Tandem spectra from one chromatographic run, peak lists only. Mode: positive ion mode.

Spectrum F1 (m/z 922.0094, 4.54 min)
above 25% of base peak: 922.015 | below 25%: 919.352; 789.992; 689.197; 342.177; 216.099; 337.021; 203.182; 232.102; 594.188; 614.029

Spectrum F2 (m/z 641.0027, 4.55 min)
above 25% of base peak: 602.020 | below 25%: 640.999; 331.185; 582.022; 603.033; 97.070; 195.074; 475.987; 544.201; 177.061; 280.155; 374.000; 379.063; 482.012; 211.135; 379.161

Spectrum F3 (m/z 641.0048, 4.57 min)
above 25% of base peak: 602.025 | below 25%: 313.186; 511.107; 504.902; 173.048; 331.204; 398.121; 603.069; 446.187; 180.107; 185.096; 541.010; 287.952; 220.130; 447.121; 583.969; 518.002; 562.051

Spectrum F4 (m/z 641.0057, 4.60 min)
above 25% of base peak: 602.023; 641.004 | below 25%: 177.053; 603.034; 604.032; 453.182; 540.000; 217.084; 517.990; 252.072; 498.707; 487.053; 226.115; 145.022; 290.010; 413.469; 184.072; 477.994

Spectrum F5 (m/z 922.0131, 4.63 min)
above 25% of base peak: 922.014 | below 25%: 622.022; 789.973; 111.050; 348.007; 321.025; 224.887; 297.146; 462.065; 391.199; 722.904; 300.957; 303.104; 339.001; 862.314; 418.836; 233.129; 668.809

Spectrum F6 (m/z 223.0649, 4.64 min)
above 25% of base peak: 191.010; 207.034; 209.011; 208.034; 190.987; 147.122; 206.044; 210.158; 118.078; 178.031; 211.008; 159.006; 170.037 | below 25%: 207.100; 205.061; 215.098; 196.992; 221.143

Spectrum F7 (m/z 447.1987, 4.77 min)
above 25% of base peak: 133.069 | below 25%: 134.070; 105.075; 337.017; 111.046; 135.070; 123.084; 297.039; 264.993; 247.090; 141.073; 205.045; 360.247; 393.015; 186.047; 149.105; 236.136; 127.991

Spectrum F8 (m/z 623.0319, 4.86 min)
above 25% of base peak: 540.006; 623.033; 477.989; 558.018 | below 25%: 393.970; 475.993; 455.986; 413.976; 415.972; 331.953; 541.011; 351.959; 457.982; 289.945; 353.954; 559.017; 373.964; 291.937

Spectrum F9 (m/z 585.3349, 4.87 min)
above 25% of base peak: 216.123; 371.216 | below 25%: 585.337; 217.128; 202.107; 324.219; 159.068; 123.121; 372.218; 558.009; 327.189; 397.228; 416.213; 351.931; 225.994; 145.056; 268.139; 99.045

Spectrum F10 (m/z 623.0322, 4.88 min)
above 25% of base peak: 540.006; 623.032; 477.989; 558.016 | below 25%: 393.970; 475.994; 455.987; 413.977; 415.973; 541.009; 331.955; 351.959; 457.981; 289.942; 287.948; 353.955; 333.950; 373.965

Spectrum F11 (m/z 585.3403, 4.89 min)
above 25% of base peak: 216.122; 558.014 | below 25%: 123.122; 371.215; 159.066; 585.338; 217.132; 324.216; 289.943; 367.136; 173.106; 144.069; 175.099; 288.944; 304.036; 184.082; 415.125; 469.049

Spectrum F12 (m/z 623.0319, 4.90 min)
above 25% of base peak: 540.006; 623.032; 477.989; 558.016 | below 25%: 393.970; 475.994; 455.988; 415.971; 413.976; 541.009; 331.954; 351.960; 289.944; 457.983; 353.956; 395.966; 269.939; 290.928

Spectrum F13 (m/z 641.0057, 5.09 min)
above 25% of base peak: 602.020; 603.030 | below 25%: 435.032; 555.969; 234.077; 147.116; 391.206; 165.027; 641.000; 238.934; 263.036; 361.228; 498.971; 598.931; 453.168; 284.157; 571.126; 306.197

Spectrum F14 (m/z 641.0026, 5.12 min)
above 25% of base peak: 602.021; 641.011 | below 25%: 215.112; 318.040; 622.057; 246.936; 359.248; 394.061; 173.107; 579.030; 316.114; 446.843; 265.150; 147.086; 323.153; 495.149; 437.106; 338.823

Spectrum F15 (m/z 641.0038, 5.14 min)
above 25% of base peak: 602.024 | below 25%: 641.009; 603.026; 583.261; 453.191; 449.767; 389.179; 581.317; 540.426; 517.995; 521.014; 121.063; 574.981; 601.536

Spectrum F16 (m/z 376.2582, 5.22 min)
above 25% of base peak: 376.258; 302.185; 292.201; 209.129 | below 25%: 293.185; 275.174; 218.128; 208.144; 303.188; 219.114; 125.074; 294.191; 210.129; 126.058; 358.250; 210.114; 274.193; 276.180

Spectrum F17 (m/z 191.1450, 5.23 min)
above 25% of base peak: 107.054; 121.069 | below 25%: 108.058; 103.059; 105.076; 133.067; 136.085; 122.071; 149.104; 128.012; 149.036; 116.972; 164.125; 135.121

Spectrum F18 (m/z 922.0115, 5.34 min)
above 25% of base peak: 922.016 | below 25%: 301.151; 240.100; 464.219; 337.270; 277.174; 341.195; 265.948; 785.007; 203.065; 361.026; 845.256; 646.865; 826.149; 136.079; 355.027; 156.096; 261.173

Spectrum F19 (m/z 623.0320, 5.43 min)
above 25% of base peak: 540.006; 623.033; 477.988; 558.017 | below 25%: 475.993; 393.969; 455.986; 413.975; 415.971; 331.952; 541.009; 351.959; 289.944; 457.983; 353.955; 395.968; 373.962; 269.936

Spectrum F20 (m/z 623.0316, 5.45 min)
above 25% of base peak: 623.032; 540.006; 477.989; 558.017; 393.970 | below 25%: 475.992; 455.987; 413.976; 415.973; 541.007; 331.953; 457.982; 351.958; 289.943; 291.938; 559.020; 353.957; 287.946

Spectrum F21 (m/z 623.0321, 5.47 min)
above 25% of base peak: 540.007; 623.034; 477.989; 558.018 | below 25%: 393.970; 475.994; 455.988; 413.978; 415.973; 331.954; 541.009; 351.960; 289.945; 457.981; 478.992; 287.948; 391.974; 291.940

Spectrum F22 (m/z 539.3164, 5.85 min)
above 25% of base peak: 483.246; 256.132; 146.986 | below 25%: 104.112; 337.275; 484.249; 184.080; 536.626; 238.169; 128.074; 355.230; 95.094; 337.213; 164.999; 179.105; 185.083; 239.092; 191.058

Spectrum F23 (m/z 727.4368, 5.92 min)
above 25% of base peak: 455.246; 257.113; 370.195; 201.162; 631.410 | below 25%: 371.196; 456.251; 632.420; 356.180; 215.178; 342.202; 369.215; 271.125; 258.114; 441.241; 384.216; 202.167; 645.434

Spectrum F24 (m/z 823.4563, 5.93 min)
above 25% of base peak: 257.113; 370.196; 455.248 | below 25%: 369.212; 284.162; 342.204; 371.203; 128.074; 456.256; 258.120; 102.059; 270.138; 271.129; 372.197; 341.219; 256.174; 139.082; 457.257

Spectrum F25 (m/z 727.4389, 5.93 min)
above 25% of base peak: 257.111; 370.194; 455.250; 631.416; 201.159; 371.203; 456.253; 342.199 | below 25%: 369.210; 258.116; 632.422; 202.164; 356.178; 270.144; 409.277; 128.074; 383.225; 215.176

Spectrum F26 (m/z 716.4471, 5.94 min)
above 25% of base peak: 257.115; 370.196; 455.249; 409.282; 369.213; 201.161; 284.160; 324.228 | below 25%: 342.203; 456.253; 371.202; 211.145; 258.115; 410.284; 325.234; 692.432; 266.146; 185.091

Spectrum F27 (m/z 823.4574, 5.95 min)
above 25% of base peak: 257.116; 370.194; 455.252; 369.218 | below 25%: 371.200; 342.202; 284.160; 128.077; 258.119; 456.241; 270.135; 259.123; 104.118; 256.126; 271.150; 372.210; 164.916; 184.070

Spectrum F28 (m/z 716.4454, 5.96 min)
above 25% of base peak: 370.194; 257.112; 455.250; 409.281; 369.212; 371.199; 324.228; 284.162 | below 25%: 356.182; 342.200; 201.159; 692.445; 285.168; 266.145; 258.118; 341.212; 311.198; 656.352

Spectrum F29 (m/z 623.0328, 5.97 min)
above 25% of base peak: 540.006; 623.033; 477.989; 558.017 | below 25%: 393.970; 475.993; 455.988; 415.972; 413.976; 331.952; 541.008; 351.959; 457.983; 289.944; 353.956; 287.949; 478.988; 395.965

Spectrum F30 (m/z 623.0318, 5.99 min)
above 25% of base peak: 540.006; 623.033; 477.989; 558.016; 393.970; 475.993 | below 25%: 455.987; 413.976; 415.973; 331.953; 541.006; 351.960; 457.983; 289.945; 373.962; 559.019; 478.990; 291.941

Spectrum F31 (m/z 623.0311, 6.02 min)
above 25% of base peak: 540.006; 623.032; 477.988; 558.017; 393.968 | below 25%: 475.994; 455.987; 415.972; 413.976; 541.008; 331.954; 351.959; 289.942; 457.983; 290.926; 269.937; 353.956; 287.947

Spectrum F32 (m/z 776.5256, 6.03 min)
above 25% of base peak: 776.528; 184.075 | below 25%: 339.291; 633.433; 475.195; 210.156; 502.295; 774.508; 437.193; 532.263; 480.202; 493.218; 216.061; 473.298; 667.397

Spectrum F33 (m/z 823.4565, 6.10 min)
above 25% of base peak: 257.114; 370.197; 455.251; 342.201 | below 25%: 284.158; 369.217; 371.197; 456.256; 258.121; 266.153; 457.254; 128.076; 370.139; 102.060; 157.101; 343.208; 524.278; 341.220

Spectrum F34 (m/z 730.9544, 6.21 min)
above 25% of base peak: 271.128; 384.212; 469.264; 369.213; 409.279; 324.229; 215.176; 284.163 | below 25%: 385.216; 470.268; 410.280; 272.134; 356.214; 692.430; 211.145; 142.089; 370.208; 325.230

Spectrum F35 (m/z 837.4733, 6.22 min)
above 25% of base peak: 271.129; 384.215; 469.265 | below 25%: 385.218; 369.209; 284.160; 470.268; 272.138; 142.091; 257.113; 356.213; 370.201; 102.058; 243.136; 328.186; 266.148; 455.251; 357.220

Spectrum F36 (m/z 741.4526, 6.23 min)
above 25% of base peak: 271.129; 384.215; 469.263; 215.175; 645.421; 470.267; 599.503 | below 25%: 646.437; 142.088; 356.218; 216.175; 257.112; 369.216; 184.077; 385.211; 455.259; 328.182; 600.516

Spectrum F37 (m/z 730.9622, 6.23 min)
above 25% of base peak: 271.128; 384.214; 369.215; 409.280; 469.266; 324.230 | below 25%: 215.177; 470.267; 284.160; 370.200; 692.438; 385.220; 410.278; 272.129; 455.248; 211.140; 356.218; 325.234

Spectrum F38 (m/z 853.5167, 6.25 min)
above 25% of base peak: 612.409; 440.248; 653.366; 381.247; 355.198; 613.411; 724.401; 809.450; 441.257; 442.267; 296.197; 654.362 | below 25%: 256.128; 509.303; 568.298; 810.462; 725.404; 666.422

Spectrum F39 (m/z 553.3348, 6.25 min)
above 25% of base peak: 256.130; 369.209 | below 25%: 128.073; 256.094; 257.134; 228.135; 323.199; 101.073; 341.217; 271.138; 370.218; 145.099; 131.084; 216.916; 242.160; 277.134; 305.128; 341.062

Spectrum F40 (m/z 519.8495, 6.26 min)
above 25% of base peak: 184.075; 269.186; 212.167; 368.259; 299.171 | below 25%: 129.106; 271.139; 118.129; 356.224; 231.210; 104.113; 356.194; 441.282; 328.201; 214.122; 370.202; 213.170; 258.113

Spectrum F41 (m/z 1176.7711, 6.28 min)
above 25% of base peak: 568.337; 468.285; 553.337; 483.280; 554.325 | below 25%: 569.339; 409.274; 257.130; 570.340; 384.211; 567.352; 369.216; 469.276; 976.606; 242.156; 470.287; 977.632; 484.289

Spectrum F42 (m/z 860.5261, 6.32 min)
above 25% of base peak: 440.249; 612.406; 355.197; 667.378; 256.129; 381.251; 613.412; 441.251 | below 25%: 668.380; 442.264; 296.198; 823.467; 738.415; 509.306; 568.312; 669.392; 666.415; 356.201

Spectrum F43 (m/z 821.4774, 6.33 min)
above 25% of base peak: 271.127; 384.213; 469.263 | below 25%: 385.216; 370.200; 257.113; 356.221; 268.168; 353.218; 272.131; 258.122; 470.259; 354.223; 471.274; 269.170; 633.341; 552.261; 181.128

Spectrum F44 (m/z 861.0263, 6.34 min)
above 25% of base peak: 440.248; 626.420; 355.196; 612.410; 381.246; 256.129; 627.426 | below 25%: 296.195; 653.364; 667.380; 441.253; 509.311; 442.259; 382.251; 568.310; 809.456; 356.202; 724.398

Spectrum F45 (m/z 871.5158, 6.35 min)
above 25% of base peak: 648.404; 440.250; 355.194; 649.402; 809.453; 296.195; 653.361; 498.294; 725.420; 256.127; 654.361 | below 25%: 612.403; 724.398; 381.249; 441.251; 413.239; 356.202; 810.450

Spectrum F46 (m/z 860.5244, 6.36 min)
above 25% of base peak: 626.423; 440.249; 653.360; 381.249; 355.196; 627.425; 296.198; 441.253; 509.305; 256.129 | below 25%: 809.450; 724.397; 654.366; 442.265; 568.311; 666.416; 356.202; 810.453

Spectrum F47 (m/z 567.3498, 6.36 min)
above 25% of base peak: 270.146 | below 25%: 142.092; 271.146; 101.077; 383.229; 242.149; 214.156; 197.132; 384.223; 482.296; 185.172; 217.083; 243.154; 564.657; 242.103; 548.575; 229.137; 256.295

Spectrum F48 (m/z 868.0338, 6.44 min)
above 25% of base peak: 440.249; 626.423; 355.197; 667.377; 381.249; 627.424; 256.129 | below 25%: 441.251; 668.383; 296.197; 442.262; 454.265; 738.417; 823.469; 509.308; 356.202; 612.407; 568.309

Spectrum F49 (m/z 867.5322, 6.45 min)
above 25% of base peak: 440.249; 626.423; 355.196; 667.376; 381.249; 296.197; 256.129; 627.429 | below 25%: 442.265; 441.250; 454.266; 823.471; 668.380; 612.407; 738.419; 509.304; 568.310; 666.414

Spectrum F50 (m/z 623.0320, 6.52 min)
above 25% of base peak: 623.032; 540.006; 477.989; 558.017 | below 25%: 393.971; 475.995; 455.988; 415.973; 413.976; 541.010; 331.953; 289.942; 351.962; 457.982; 291.937; 269.936; 353.955; 290.926

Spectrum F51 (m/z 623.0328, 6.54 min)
above 25% of base peak: 540.006; 623.032; 477.989; 558.017 | below 25%: 475.993; 393.971; 455.986; 413.975; 415.971; 541.008; 331.954; 351.958; 289.942; 457.980; 291.939; 269.937; 478.988; 287.949

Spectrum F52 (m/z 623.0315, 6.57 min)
above 25% of base peak: 540.005; 623.032; 477.990; 558.017 | below 25%: 475.993; 393.969; 455.987; 413.977; 415.972; 331.956; 541.011; 351.959; 289.943; 457.985; 478.988; 287.948; 373.965; 353.954

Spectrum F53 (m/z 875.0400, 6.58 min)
above 25% of base peak: 454.265; 355.198; 626.427; 681.394 | below 25%: 256.131; 381.248; 455.264; 627.417; 837.475; 752.427; 296.195; 582.325; 442.259; 682.390; 369.211; 382.247; 327.201; 666.426

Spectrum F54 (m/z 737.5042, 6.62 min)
above 25% of base peak: 737.505 | below 25%: 599.511; 404.347; 600.509; 271.128; 142.087; 184.078; 337.287; 320.284; 636.367; 109.104; 149.064; 235.136; 306.277; 376.224; 200.999; 534.289; 386.818

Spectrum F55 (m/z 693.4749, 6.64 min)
above 25% of base peak: 184.074; 693.476 | below 25%: 404.356; 186.081; 513.348; 104.116; 185.078; 197.976; 468.317; 146.984; 371.227; 376.978; 177.089; 203.066; 506.286; 135.116; 167.110; 175.113

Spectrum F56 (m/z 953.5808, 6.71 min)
above 25% of base peak: 769.481; 440.249; 770.488; 738.421; 653.361 | below 25%: 355.197; 851.501; 395.264; 282.180; 739.413; 654.360; 771.492; 523.322; 652.367; 441.254; 375.216; 484.315; 270.141

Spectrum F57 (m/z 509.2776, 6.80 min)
above 25% of base peak: 509.278 | below 25%: 453.218; 454.215; 256.265; 184.075; 145.104; 155.081; 166.062; 361.840; 435.269; 175.145; 125.003; 377.314; 157.110; 231.089; 221.111; 421.273; 245.070

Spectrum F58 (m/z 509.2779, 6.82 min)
above 25% of base peak: 509.279 | below 25%: 453.209; 454.224; 135.120; 177.017; 124.981; 184.073; 319.056; 237.110; 172.118; 284.334; 283.268; 169.057; 181.143; 317.980; 377.300

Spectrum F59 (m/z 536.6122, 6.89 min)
above 25% of base peak: 536.610 | below 25%: 284.328; 283.260; 340.314; 285.340; 164.932; 282.995; 351.135; 184.069; 534.589; 299.194; 179.076; 203.063; 135.082; 309.261; 270.324

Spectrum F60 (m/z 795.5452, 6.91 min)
above 25% of base peak: 795.549 | below 25%: 184.082; 181.139; 109.080; 267.131; 234.957; 678.402; 156.137; 133.106; 533.400; 341.213; 365.266; 587.525; 627.523; 612.496; 247.203; 116.038; 397.268

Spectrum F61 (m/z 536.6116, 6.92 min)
above 25% of base peak: 536.610 | below 25%: 284.332; 184.069; 123.127; 335.197; 208.131; 182.119; 225.040; 495.824; 340.322; 192.068; 244.045; 164.935; 269.141

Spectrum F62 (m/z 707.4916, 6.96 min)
above 25% of base peak: 707.494; 184.075 | below 25%: 190.970; 164.116; 481.224; 377.224; 335.032; 615.390; 107.090; 521.262; 204.183; 339.301; 375.294; 284.154; 284.330; 523.407

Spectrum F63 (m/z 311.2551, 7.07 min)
above 25% of base peak: 311.254 | below 25%: 141.070; 159.089; 296.332; 204.124; 148.089; 109.102; 218.863; 181.081; 251.209; 233.079

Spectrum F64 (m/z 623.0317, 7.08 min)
above 25% of base peak: 540.006; 623.032; 477.990; 558.017 | below 25%: 393.969; 475.994; 455.988; 415.974; 413.976; 541.011; 331.955; 351.963; 289.944; 457.986; 353.955; 352.944; 478.986; 291.939

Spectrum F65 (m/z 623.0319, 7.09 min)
above 25% of base peak: 540.006; 623.032; 477.991; 558.015 | below 25%: 475.993; 455.988; 393.970; 415.972; 413.978; 331.954; 541.006; 289.944; 351.959; 353.954; 457.981; 395.966; 373.963; 559.015

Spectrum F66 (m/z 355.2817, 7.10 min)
above 25% of base peak: 338.379; 355.282; 339.382 | below 25%: 296.332; 353.268; 123.130; 282.318; 97.054; 298.345; 117.078; 109.107; 166.058; 255.212; 159.117; 341.234; 135.093; 113.083; 101.126

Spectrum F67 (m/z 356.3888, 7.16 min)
above 25% of base peak: 338.377 | below 25%: 356.386; 339.381; 296.330; 354.410; 100.118; 340.381; 354.369; 282.319; 338.328; 117.079; 297.325; 97.053; 101.123; 269.305; 213.206

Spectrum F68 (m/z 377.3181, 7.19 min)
above 25% of base peak: 157.104; 377.314 | below 25%: 159.119; 173.131; 149.133; 197.133; 251.179; 253.204; 161.125; 312.288; 311.288; 171.115; 158.106; 375.177; 142.073; 150.142; 375.297; 132.069

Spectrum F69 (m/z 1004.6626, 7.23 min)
above 25% of base peak: 1004.665 | below 25%: 758.502; 759.511; 538.350; 759.446; 582.563; 944.654; 738.524; 529.319; 290.133; 296.906; 736.529; 149.143; 433.868; 760.521; 603.307; 338.068; 469.928

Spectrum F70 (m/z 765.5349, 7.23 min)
above 25% of base peak: 765.534; 184.076 | below 25%: 164.009; 125.003; 307.253; 321.203; 405.209; 152.119; 177.119; 393.355; 449.296; 138.906; 432.407; 650.331; 325.909; 366.204; 653.334; 591.178

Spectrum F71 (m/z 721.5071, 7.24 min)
above 25% of base peak: 721.510 | below 25%: 184.078; 561.494; 185.085; 622.503; 340.317; 533.413; 505.324; 134.092; 284.192; 293.168; 321.165; 343.224; 317.160; 321.200; 315.166; 289.104; 380.391

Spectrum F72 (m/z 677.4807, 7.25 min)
above 25% of base peak: 677.482 | below 25%: 184.075; 133.091; 173.094; 461.275; 355.285; 379.263; 134.111; 617.401; 156.078

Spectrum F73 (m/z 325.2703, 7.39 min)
above 25% of base peak: 325.272 | below 25%: 284.329; 138.140; 123.124; 265.115; 185.056; 323.342; 310.310; 268.299; 150.140; 173.131; 306.174; 227.137; 185.142; 323.245

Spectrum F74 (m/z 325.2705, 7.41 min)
above 25% of base peak: 325.272 | below 25%: 133.104; 323.339; 123.112; 123.087; 126.106; 145.102; 235.243; 136.064; 202.107; 323.387; 139.079; 198.148

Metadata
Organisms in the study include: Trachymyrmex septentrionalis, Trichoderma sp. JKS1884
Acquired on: maXis
Time: day 4
Treatment: untreated (dry)
Material: ants
Extract: dichloromethane:methanol 2:1
Data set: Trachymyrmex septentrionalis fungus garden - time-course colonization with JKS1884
